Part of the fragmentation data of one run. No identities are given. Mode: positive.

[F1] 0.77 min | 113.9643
95.0536 <68> 100.8592 <38> 108.9577 <59> 113.9637 <100>

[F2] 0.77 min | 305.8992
127.1125 <16> 213.0667 <20> 219.0393 <19> 220.0702 <13> 226.8994 <12> 232.9006 <12> 236.8782 <16> 245.8669 <12> 246.8626 <14> 249.1320 <10> 254.9009 <11> 262.9006 <13> 264.8671 <13> 271.0926 <11> 277.9999 <17> 281.9048 <14> 282.8835 <100> 283.8802 <15> 286.2842 <19> 297.0221 <13> 297.8484 <3> 305.9029 <26>

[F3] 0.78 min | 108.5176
87.0040 <100> 90.9465 <24> 95.0110 <20> 98.0126 <28> 99.0170 <40> 100.9491 <32>

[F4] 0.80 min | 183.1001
85.0918 <3> 99.9430 <5> 101.0970 <3> 113.9625 <39> 123.0772 <10> 136.0736 <5> 141.9577 <29> 141.9790 <15> 143.9603 <10> 149.9875 <15> 159.9691 <55> 160.9921 <22> 165.0481 <13> 165.0839 <15> 177.9818 <28> 178.9840 <13> 179.9160 <10> 183.0978 <100>

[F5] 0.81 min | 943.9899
335.8212 <17> 359.8654 <25> 520.3757 <14> 593.9165 <18> 616.8210 <25> 632.6765 <14> 640.7677 <24> 643.9570 <26> 671.6719 <27> 684.1823 <32> 723.2505 <17> 723.6195 <25> 737.6981 <26> 772.5540 <31> 781.2701 <17> 813.6775 <10> 857.4500 <10> 870.1812 <11> 889.7891 <26> 900.0059 <18> 918.7335 <28> 943.9932 <100>

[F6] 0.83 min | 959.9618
450.8825 <18> 503.1382 <13> 512.9150 <3> 526.8073 <15> 528.8762 <24> 536.9301 <21> 576.9371 <14> 623.0372 <13> 714.4554 <24> 720.3710 <8> 869.3419 <23> 959.9634 <100>

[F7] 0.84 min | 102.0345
79.0169 <50> 88.0212 <52> 90.5307 <34> 97.0330 <36> 99.5322 <100>

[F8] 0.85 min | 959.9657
223.0974 <43> 468.9021 <8> 471.8166 <15> 511.0842 <9> 522.1816 <21> 698.8397 <18> 720.9100 <23> 722.8007 <20> 733.2441 <7> 764.0344 <20> 792.8976 <19> 867.5433 <15> 951.4731 <18> 957.9835 <25> 958.0641 <30> 959.9551 <100>

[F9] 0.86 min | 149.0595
79.0557 <31> 104.0140 <60> 105.0363 <56> 106.8739 <18> 113.0606 <100> 113.9629 <44> 129.9477 <52> 130.9649 <44> 132.0386 <36> 133.0502 <44> 149.0571 <56>

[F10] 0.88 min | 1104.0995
129.0473 <36> 183.0652 <50> 183.0976 <100> 184.0995 <38> 185.1157 <31> 187.0514 <38> 279.9687 <40> 368.9383 <27> 458.7339 <26> 505.1378 <28> 654.1614 <22> 676.9107 <30> 752.0042 <29> 799.9496 <33> 810.9852 <35> 818.5947 <27> 871.5001 <32> 902.0396 <26> 910.9578 <29> 927.0726 <26> 944.0103 <22> 944.9963 <49>

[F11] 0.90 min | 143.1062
85.0641 <47> 107.0877 <43> 111.0383 <49> 118.0027 <26> 123.8987 <34> 125.0387 <8> 125.0957 <61> 125.9830 <36> 126.1036 <100> 143.1039 <72>

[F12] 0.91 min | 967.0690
213.0781 <24> 215.1055 <21> 298.0059 <12> 472.9397 <15> 535.1899 <22> 565.9593 <18> 566.9529 <20> 646.8953 <19> 655.9928 <23> 677.9711 <17> 689.9286 <18> 708.8865 <15> 773.1220 <13> 789.9723 <23> 797.7635 <15> 806.6541 <16> 809.1177 <19> 828.1376 <20> 849.7818 <11> 917.0396 <18> 922.0027 <100> 923.0277 <21>

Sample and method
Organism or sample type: Homo sapiens
Acquired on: maXis
Run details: material: skin swab; extract: ethanol-water (1:1); clinical group: healthy; method: C18 reverse phase, ESI positive, maXis
Title: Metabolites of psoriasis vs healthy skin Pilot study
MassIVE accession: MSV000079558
